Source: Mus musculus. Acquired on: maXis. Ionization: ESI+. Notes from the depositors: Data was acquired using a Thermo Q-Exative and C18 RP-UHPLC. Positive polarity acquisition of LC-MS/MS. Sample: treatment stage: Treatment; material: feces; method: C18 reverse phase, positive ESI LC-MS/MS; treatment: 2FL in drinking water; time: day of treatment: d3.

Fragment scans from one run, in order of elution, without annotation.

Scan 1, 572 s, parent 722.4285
Mass      Height
===================
722.427   100
177.100   3
673.403   2
719.409   2
651.387   2
157.110   2
396.216   2
720.075   2
395.220   2
637.361   2
115.067   2
534.300   2
352.189   2
347.177   2
429.249   2
673.730   2
432.243   2
359.202   2
593.333   2
431.244   2
117.085   1
374.191   1

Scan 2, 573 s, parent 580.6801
Mass      Height
===================
580.679   100
389.220   5
347.181   4
331.180   4
361.195   4
440.238   4
342.695   4
447.257   4
419.232   3
313.177   3
535.308   3
117.084   3
301.119   3
424.251   3
563.340   2
99.075    2
573.286   2
575.330   2
569.283   2
393.201   2

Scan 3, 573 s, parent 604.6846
Mass      Height
===================
604.683   100
581.343   7
375.172   6
491.247   6
313.176   6
389.219   6
602.351   6
144.065   6
585.345   5
519.298   5
115.067   5
454.250   5
438.252   4
580.682   4
317.136   4
219.145   4
467.275   4
301.185   4
431.235   4
381.213   4
597.296   4
162.893   4

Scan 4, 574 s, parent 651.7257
Mass      Height
===================
363.173   100
117.082   99
483.267   96
157.109   87
447.258   83
649.037   80
186.110   72
396.210   65
649.372   64
648.706   64
629.709   62
421.206   59
628.357   55
425.735   52
331.181   52
448.261   51
99.073    51
425.229   51
505.302   50
483.771   49
445.245   49
570.835   46

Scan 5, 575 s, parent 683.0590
Mass      Height
===================
683.060   100
659.055   14
659.385   13
658.717   8
663.724   6
629.377   6
629.707   5
498.265   5
89.053    5
679.398   5
79.046    5
505.295   5
389.218   4
175.123   4
664.069   4
630.380   4
381.206   4
621.372   4
103.066   4
180.073   4
447.260   4
659.724   4

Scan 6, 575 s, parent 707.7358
Mass      Height
===================
707.735   100
705.732   2
705.404   2
144.064   2
115.064   2
117.082   2
103.067   1
505.268   1
535.293   1
395.215   1
447.248   1
468.759   1
361.187   1
410.216   1
577.313   1
479.240   1
391.190   1
177.095   1
373.197   1
133.071   1
419.223   1
504.272   1

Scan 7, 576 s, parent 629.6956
Mass      Height
===================
629.694   100
628.098   5
627.844   3
117.079   3
447.251   2
439.236   2
505.285   2
313.171   2
438.240   2
381.194   1
435.211   1
331.179   1
351.192   1
621.361   1
410.219   1
433.231   1
233.156   1
108.077   1
429.239   1
389.214   1
448.260   1
551.284   1

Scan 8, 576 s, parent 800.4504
Mass      Height
===================
800.451   100
117.078   4
175.115   4
534.301   4
447.247   4
115.065   4
144.063   4
746.414   3
505.287   3
389.216   3
667.350   3
563.317   3
157.108   3
166.072   3
331.173   3
752.086   3
753.425   3
722.070   2
722.415   2
756.419   2
404.199   2
621.353   2

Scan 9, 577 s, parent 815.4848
Mass      Height
===================
815.485   100
389.217   3
447.253   3
505.289   2
621.363   2
175.118   2
563.327   2
679.395   2
770.773   2
117.081   1
186.107   1
737.436   1
795.466   1
771.435   1
771.760   1
157.111   1
771.100   1
331.185   1
561.316   1
564.333   1
448.251   1
233.156   1

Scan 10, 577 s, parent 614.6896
Mass      Height
===================
614.687   100
388.209   3
447.251   3
505.290   2
117.081   2
313.169   2
563.325   2
389.217   2
463.239   2
431.223   2
446.245   2
475.256   2
562.330   2
607.342   2
289.140   2
380.206   2
405.211   2
331.178   1
491.235   1
447.293   1
446.746   1
612.344   1

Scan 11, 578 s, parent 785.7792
Mass      Height
===================
785.779   100
737.078   4
731.740   3
133.074   3
188.084   3
117.082   3
639.327   3
175.119   2
527.289   2
726.408   2
732.077   2
737.748   2
697.384   2
731.401   2
418.220   2
736.747   2
519.283   2
783.433   2
367.188   2
469.767   2
681.383   2
581.293   2

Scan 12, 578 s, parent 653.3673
Mass      Height
===================
653.365   100
629.363   11
629.693   9
117.079   7
115.065   6
621.357   5
389.219   5
157.108   4
630.027   4
563.329   4
371.212   4
255.134   4
87.036    3
454.236   3
313.167   3
460.245   3
367.182   3
186.108   3
361.155   3
448.255   3
634.367   3
425.222   3

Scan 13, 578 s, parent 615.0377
Mass      Height
===================
615.037   100
505.302   3
447.261   3
117.084   3
446.253   3
563.337   3
389.227   2
331.190   2
99.074    2
467.275   2
613.102   2
388.222   2
186.114   2
507.284   2
191.116   2
233.159   2
375.204   2
521.293   2
448.261   2
313.174   2
342.194   1
388.717   1

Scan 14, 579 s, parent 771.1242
Mass      Height
===================
771.124   100
722.431   2
396.214   2
133.078   2
722.758   2
157.113   2
527.294   2
768.761   2
177.103   2
717.088   2
681.389   2
769.436   2
99.075    2
723.097   1
425.240   1
520.283   1
643.380   1
563.322   1
724.408   1
740.438   1
417.235   1
407.197   1

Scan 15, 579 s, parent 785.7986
Mass      Height
===================
785.800   100
731.760   4
783.130   3
477.260   3
133.079   3
707.423   3
739.080   3
737.106   3
783.850   3
469.258   3
593.309   3
681.392   2
756.435   2
166.079   2
381.206   2
239.123   2
407.206   2
175.119   2
707.735   2
732.092   2
741.768   2
447.740   2

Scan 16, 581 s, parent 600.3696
Mass      Height
===================
600.369   100
389.229   6
117.084   4
505.305   4
380.228   4
347.185   3
447.267   3
233.163   3
563.347   2
395.224   2
477.273   2
361.196   2
453.268   2
108.080   2
482.292   2
285.152   2
419.234   2
593.356   2
186.114   2
597.677   2
521.296   2
540.332   2

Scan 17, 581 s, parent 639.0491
Mass      Height
===================
639.049   100
614.708   13
637.143   10
389.227   7
115.067   6
462.252   6
197.108   6
419.196   5
409.256   5
447.262   5
382.203   5
184.875   5
361.201   5
491.284   5
144.067   5
345.190   5
636.894   5
117.083   5
395.228   5
366.204   4
615.041   4
637.400   4

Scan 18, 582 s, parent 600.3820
Mass      Height
===================
600.381   100
447.274   3
117.086   3
505.312   3
419.245   2
389.239   2
395.232   2
255.146   2
115.068   2
550.816   2
535.320   1
511.318   1
331.198   1
429.279   1
496.307   1
453.286   1
337.197   1

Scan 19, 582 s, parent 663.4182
Mass      Height
===================
663.418   100
447.276   2
419.251   2
660.642   1
661.391   1
117.086   1
133.081   1
352.207   1
519.306   1
432.252   1
186.119   1
507.288   1
377.204   1
477.288   1
433.259   1
629.390   1
157.117   1
431.264   1
505.316   1
535.321   1
422.229   1
521.318   1

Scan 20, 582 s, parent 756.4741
Mass      Height
===================
756.473   100
133.081   2
363.188   2
188.095   2
535.324   2
461.266   2
447.269   2
465.246   2
405.233   2
99.078    2
454.261   2
453.280   1
556.328   1
707.782   1
469.295   1
753.778   1
637.386   1
525.299   1
454.764   1
491.279   1
739.454   1
445.259   1

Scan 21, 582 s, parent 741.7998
Mass      Height
===================
741.798   100
738.774   3
693.438   2
439.262   2
133.079   2
653.387   2
177.105   2
519.307   2
173.088   2
739.443   1
319.158   1
694.749   1
175.127   1
475.291   1
663.418   1
693.098   1
577.348   1
410.241   1
446.271   1
722.779   1
144.069   1
725.444   1

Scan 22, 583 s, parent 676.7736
Mass      Height
===================
673.420   100
389.237   83
621.397   78
674.088   65
454.265   65
117.086   62
673.751   61
447.278   60
673.081   54
483.291   53
505.314   50
673.935   50
305.144   39
380.227   39
438.770   36
367.206   36
409.253   35
483.786   34
512.305   34
674.423   33
454.765   33
313.186   33

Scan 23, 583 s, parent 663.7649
Mass      Height
===================
663.763   100
621.404   2
117.089   2
505.323   2
447.282   2
563.362   2
403.746   1
133.083   1
371.230   1
519.324   1
432.259   1
551.332   1
381.219   1
197.112   1
175.128   1
409.254   1
284.807   1
233.169   1
421.233   1
403.237   1
595.349   1

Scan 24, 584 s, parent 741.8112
Mass      Height
===================
741.811   100
403.237   1
483.299   1
693.445   1
511.315   1
534.330   1
233.172   1
177.111   1
172.106   1
697.421   1
431.252   1
482.803   1
651.412   1
175.129   1
722.470   1
99.079    1
367.208   1
693.105   1
479.269   1
389.720   1
468.283   1
578.357   1

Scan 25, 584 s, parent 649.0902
Mass      Height
===================
649.090   100
117.090   3
389.240   3
435.243   3
447.288   2
477.300   2
175.130   2
157.119   2
405.238   2
133.087   2
115.073   2
507.310   2
89.058    2
647.417   2
646.396   2
99.078    2
390.243   2
410.255   2
424.264   2
391.225   2
609.369   2
417.258   2

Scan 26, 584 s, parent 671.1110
Mass      Height
===================
648.756   100
447.281   97
389.245   95
454.278   81
512.315   70
649.089   69
653.408   68
363.196   68
649.419   67
563.368   61
173.095   60
175.130   59
305.151   59
396.232   51
483.294   51
621.404   47
505.323   44
367.212   44
396.734   43
117.089   42
133.083   41
668.424   39

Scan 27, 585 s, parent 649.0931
Mass      Height
===================
649.092   100
115.072   3
447.287   2
117.090   2
233.169   2
493.292   2
621.408   2
389.243   2
99.080    2
439.266   2
505.324   2
563.369   2
108.084   2
496.315   1
468.293   1
511.323   1
429.277   1
133.083   1
647.444   1
453.281   1
391.227   1
475.296   1

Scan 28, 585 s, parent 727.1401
Mass      Height
===================
727.140   100
490.302   2
117.090   2
446.282   2
133.083   2
405.236   2
419.253   2
724.106   2
396.232   2
454.279   1
447.280   1
497.310   1
678.445   1
410.251   1
468.295   1
439.270   1
724.811   1
678.778   1
681.431   1
177.107   1
475.294   1
463.275   1

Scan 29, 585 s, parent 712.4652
Mass      Height
===================
712.464   100
115.073   5
133.084   4
709.454   3
664.101   3
710.464   3
405.241   3
693.115   3
391.220   2
709.773   2
710.106   2
449.263   2
710.217   2
693.458   2
403.247   2
117.089   2
447.289   2
663.779   2
439.272   2
623.394   2
533.335   2
521.309   2

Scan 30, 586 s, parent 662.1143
Mass      Height
===================
447.287   100
658.758   96
117.089   95
432.264   91
659.088   89
658.422   88
461.285   79
389.244   73
505.327   59
563.370   59
175.129   59
432.766   48
621.405   47
403.243   47
435.251   46
351.218   44
409.262   44
377.212   43
345.199   42
519.320   42
233.174   40
371.230   40

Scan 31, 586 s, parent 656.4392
Mass      Height
===================
403.242   100
389.246   91
490.304   68
519.327   64
117.089   64
377.206   61
505.327   52
490.807   51
432.263   49
653.416   47
634.414   47
447.284   45
621.413   43
461.286   43
438.280   43
374.224   43
380.238   41
577.883   41
467.293   40
496.317   39
409.258   38
371.236   37

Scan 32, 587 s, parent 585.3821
Mass      Height
===================
585.380   100
389.245   3
583.867   3
402.753   3
117.087   3
563.364   3
505.326   3
460.288   2
409.263   2
447.289   2
344.215   2
390.242   2
491.310   2
549.334   2
233.174   2
175.134   2
489.298   2
549.351   2
518.606   2

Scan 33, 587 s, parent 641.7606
Mass      Height
===================
447.282   100
117.088   91
381.227   75
389.243   74
391.225   70
505.324   66
449.264   63
175.129   59
468.291   57
410.248   53
177.112   51
380.237   51
439.772   48
352.206   48
380.738   47
639.069   46
390.249   45
438.280   44
371.229   43
526.328   42
584.863   41
468.790   41

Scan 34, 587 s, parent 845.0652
Mass      Height
===================
845.067   100
790.507   4
843.555   4
505.325   3
841.897   3
447.283   2
563.368   2
621.406   2
790.174   2
157.098   2
233.169   1
791.171   1
389.245   1
99.078    1
117.088   1
679.440   1
737.495   1
842.576   1
842.872   1
622.402   1
790.845   1
255.154   1

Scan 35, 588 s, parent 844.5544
Mass      Height
===================
844.555   100
790.499   3
790.827   3
563.356   3
447.281   3
791.162   3
790.166   3
505.320   2
621.399   2
389.240   2
737.479   2
841.888   1
796.522   1
506.324   1
842.562   1
117.088   1
679.437   1
175.125   1
841.543   1
795.528   1
842.219   1
738.492   1

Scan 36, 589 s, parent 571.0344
Mass      Height
===================
571.034   100
389.241   5
447.277   4
563.355   4
505.321   4
313.187   4
331.199   3
87.045    3
186.121   2
409.249   2
157.118   2
458.288   2
438.275   2
380.229   2
371.235   2
487.307   2
184.881   2
331.265   2
448.284   2
565.779   2

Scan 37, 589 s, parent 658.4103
Mass      Height
===================
658.411   100
634.399   9
447.277   7
634.071   6
634.737   5
505.316   5
108.081   5
548.331   5
621.401   5
461.779   5
99.078    4
519.315   4
656.909   4
313.186   4
389.240   4
371.225   3
319.162   3
577.350   3
175.127   3
563.347   3
404.240   3
419.217   3

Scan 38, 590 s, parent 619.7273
Mass      Height
===================
619.726   100
539.985   5
557.999   3
447.276   3
477.971   3
117.086   2
115.071   2
389.239   2
108.080   2
563.355   2
413.960   2
482.295   2
424.252   2
505.316   2
409.249   2
331.944   2
616.624   2
393.961   1
477.282   1
419.250   1
371.228   1
455.974   1

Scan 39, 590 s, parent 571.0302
Mass      Height
===================
571.029   100
389.235   6
447.274   3
331.187   3
505.315   3
380.230   2
561.344   2
467.287   2
506.324   2
553.347   2
371.224   2
117.086   2
565.364   2
409.750   2
447.956   2
313.184   1
563.359   1
466.775   1
240.156   1
533.000   1

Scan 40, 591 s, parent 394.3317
Mass      Height
===================
394.332   100
134.091   20
135.096   3
323.246   3
322.239   3
148.108   2
379.296   1
324.247   1
373.117   1
294.737   1
117.071   1
214.154   1
282.201   1
226.942   1
355.179   1
161.011   1
264.957   1
360.296   1
132.082   1
191.095   1
277.803   1
357.254   1

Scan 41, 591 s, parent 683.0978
Mass      Height
===================
683.098   100
410.237   2
453.277   2
388.228   2
395.235   1
438.266   1
446.267   1
157.117   1
475.286   1
424.256   1
115.071   1
551.319   1
445.259   1
680.421   1
635.387   1
439.759   1
374.209   1
449.256   1
505.318   1
521.313   1
133.080   1
233.165   1

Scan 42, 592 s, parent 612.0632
Mass      Height
===================
447.275   100
424.755   80
361.206   78
389.234   78
419.244   75
409.248   74
395.237   73
424.260   71
496.309   71
453.277   66
511.313   56
186.116   54
467.294   53
505.311   52
380.233   50
117.085   50
511.820   49
99.075    47
175.125   47
609.371   46
535.324   45
366.216   40

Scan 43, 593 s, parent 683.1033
Mass      Height
===================
683.102   100
447.282   2
667.403   1
117.087   1
389.235   1
563.361   1
432.755   1
115.070   1
375.220   1
668.404   1
175.128   1
505.324   1
680.434   1
433.262   1
621.393   1
452.271   1
435.240   1
313.187   1
431.242   1
371.226   1
545.345   1
108.082   1

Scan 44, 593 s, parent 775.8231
Mass      Height
===================
775.823   100
117.086   2
697.458   2
447.267   2
405.238   2
732.132   2
411.230   2
308.206   2
375.224   2
133.085   2
773.802   2
607.383   2
727.463   2
678.406   2
732.149   2
233.167   2
614.379   2
419.250   2
330.175   1
535.335   1
727.788   1
621.395   1

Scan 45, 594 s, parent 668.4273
Mass      Height
===================
668.426   100
389.235   3
447.279   2
620.061   2
493.281   2
175.127   2
388.227   2
433.266   2
431.257   2
117.087   1
275.132   1
665.409   1
388.732   1
482.299   1
108.084   1
563.358   1
333.178   1
463.270   1
390.243   1
417.251   1
551.312   1
99.078    1

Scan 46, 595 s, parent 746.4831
Mass      Height
===================
746.483   100
697.785   3
698.119   3
698.448   2
697.442   2
424.258   2
405.238   2
548.342   2
115.074   2
99.080    1
526.320   1
461.277   1
540.338   1
595.356   1
374.224   1
668.090   1
569.365   1
744.469   1
157.117   1
345.204   1
507.303   1
491.305   1

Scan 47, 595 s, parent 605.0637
Mass      Height
===================
605.062   100
433.262   3
313.192   3
117.089   2
447.286   2
563.365   2
108.084   2
331.202   2
351.216   2
233.174   2
375.228   2
549.346   2
489.304   2
351.720   1
489.816   1
402.254   1
506.334   1
505.323   1
590.821   1

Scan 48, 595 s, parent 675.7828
Mass      Height
===================
432.262   100
389.242   79
117.089   71
490.303   64
447.284   55
461.282   54
519.317   54
151.082   49
673.433   48
233.170   47
496.323   46
563.368   46
432.764   45
377.209   45
175.130   44
313.194   44
438.779   43
157.098   42
653.429   42
435.246   39
673.687   38
133.081   37

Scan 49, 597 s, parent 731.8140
Mass      Height
===================
731.814   100
683.450   4
682.780   3
117.088   3
683.119   2
432.260   2
115.075   2
453.294   2
388.242   2
391.223   2
439.266   1
405.245   1
728.782   1
461.288   1
403.247   1
157.120   1
475.799   1
709.472   1
403.747   1
381.731   1
175.131   1
468.289   1

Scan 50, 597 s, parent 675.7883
Mass      Height
===================
447.285   100
653.435   97
389.246   95
653.759   84
461.288   83
403.246   75
673.447   75
563.378   73
117.090   66
432.265   64
658.096   61
433.267   61
331.208   59
505.326   57
490.805   55
377.209   52
313.194   52
374.225   51
371.235   50
654.102   48
409.259   47
606.390   46

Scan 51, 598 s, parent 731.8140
Mass      Height
===================
731.814   100
424.266   2
491.307   1
563.365   1
117.089   1
115.073   1
683.115   1
405.242   1
438.281   1
446.278   1
683.448   1
402.754   1
447.287   1
512.316   1
359.213   1
677.443   1
375.238   1
521.320   1
519.330   1
712.461   1
388.739   1
468.798   1

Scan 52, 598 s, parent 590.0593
Mass      Height
===================
590.058   100
505.326   3
563.367   3
447.288   3
108.085   2
438.294   2
390.251   2
331.201   2
409.773   2
389.247   2
495.315   2
175.130   2
313.191   1
409.261   1
467.810   1
496.321   1
115.074   1
380.242   1
437.274   1
549.356   1
350.220   1
491.305   1

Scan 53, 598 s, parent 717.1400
Mass      Height
===================
717.138   100
668.443   4
668.108   3
497.304   2
389.241   2
388.235   2
715.452   2
668.772   1
477.296   1
697.452   1
669.448   1
419.261   1
405.247   1
682.427   1
417.260   1
533.336   1
373.232   1
415.267   1
361.219   1
714.805   1
117.089   1
191.128   1

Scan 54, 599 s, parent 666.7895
Mass      Height
===================
663.428   100
663.757   79
663.100   60
381.228   51
623.392   48
447.293   42
117.089   41
389.247   40
564.370   37
333.186   36
505.329   36
380.243   35
391.226   34
449.268   34
438.281   33
563.371   31
468.303   30
439.275   28
381.732   27
439.773   27
506.337   26
371.234   25

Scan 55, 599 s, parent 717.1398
Mass      Height
===================
717.140   100
668.110   2
395.243   2
668.772   2
175.132   1
593.380   1
497.819   1
511.828   1
695.451   1
668.441   1
526.337   1
389.244   1
461.284   1
99.081    1
715.450   1
352.212   1
463.285   1
419.259   1
594.391   1
460.297   1
477.301   1
89.060    1

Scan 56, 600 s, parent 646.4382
Mass      Height
===================
447.288   100
389.246   83
417.260   80
388.240   76
117.089   71
409.265   61
380.238   52
175.132   52
563.371   51
133.085   50
504.326   47
475.304   46
446.276   45
476.313   45
417.756   42
505.329   41
438.285   40
405.240   40
359.216   37
562.370   37
347.200   37
446.779   35

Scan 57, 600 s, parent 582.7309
Mass      Height
===================
389.247   100
447.291   70
380.243   57
438.284   56
331.207   48
409.261   47
117.089   44
467.304   44
371.236   44
525.345   43
496.324   39
505.329   35
313.194   28
342.213   28
351.221   28
409.768   27
467.802   27
438.780   24
448.287   24
563.372   23
381.242   22
379.235   21

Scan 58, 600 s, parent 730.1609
Mass      Height
===================
726.466   100
726.802   69
727.141   60
389.243   44
727.473   41
563.366   31
144.075   27
360.207   27
592.370   25
454.276   24
375.226   24
349.180   24
697.431   23
621.410   22
534.837   22
505.324   22
418.248   22
679.453   21
534.331   20
175.132   20
477.294   20
186.122   19

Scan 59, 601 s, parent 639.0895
Mass      Height
===================
639.089   100
453.287   3
447.286   2
419.255   2
389.244   2
108.084   2
117.089   2
477.298   2
563.365   2
380.240   1
505.331   1
233.171   1
395.247   1
361.212   1
511.326   1
366.221   1
424.266   1
313.193   1
593.376   1
438.279   1
175.133   1
331.207   1

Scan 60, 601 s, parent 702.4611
Mass      Height
===================
702.461   100
653.761   2
157.120   2
654.090   2
477.301   2
447.286   2
651.424   2
359.715   2
375.227   2
388.233   2
411.258   2
654.754   2
695.456   2
475.301   2
621.417   1
115.073   1
682.931   1
381.229   1
699.781   1
197.110   1
453.288   1
535.333   1

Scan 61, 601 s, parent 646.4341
Mass      Height
===================
389.244   100
447.285   100
388.238   82
475.305   75
446.775   73
417.258   70
505.332   67
504.322   66
409.260   66
405.239   65
175.129   63
463.286   59
117.088   54
446.276   51
467.296   48
533.340   48
380.240   47
409.764   46
475.795   45
563.371   43
331.203   39
521.325   38

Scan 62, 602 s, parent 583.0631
Mass      Height
===================
389.246   100
447.290   99
438.280   81
409.261   72
467.301   56
380.238   53
371.232   50
331.203   49
505.330   48
409.755   45
117.089   44
496.824   41
400.259   40
351.221   34
563.369   34
496.321   32
175.129   31
313.195   31
448.292   30
525.342   30
342.225   29
390.249   29

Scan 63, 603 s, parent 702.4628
Mass      Height
===================
702.461   100
654.098   2
380.240   1
117.089   1
490.307   1
115.072   1
389.244   1
699.465   1
417.255   1
233.170   1
432.268   1
377.209   1
431.261   1
519.321   1
409.257   1
653.767   1
175.131   1
446.276   1
118.093   1
99.078    1
564.373   1
395.243   1
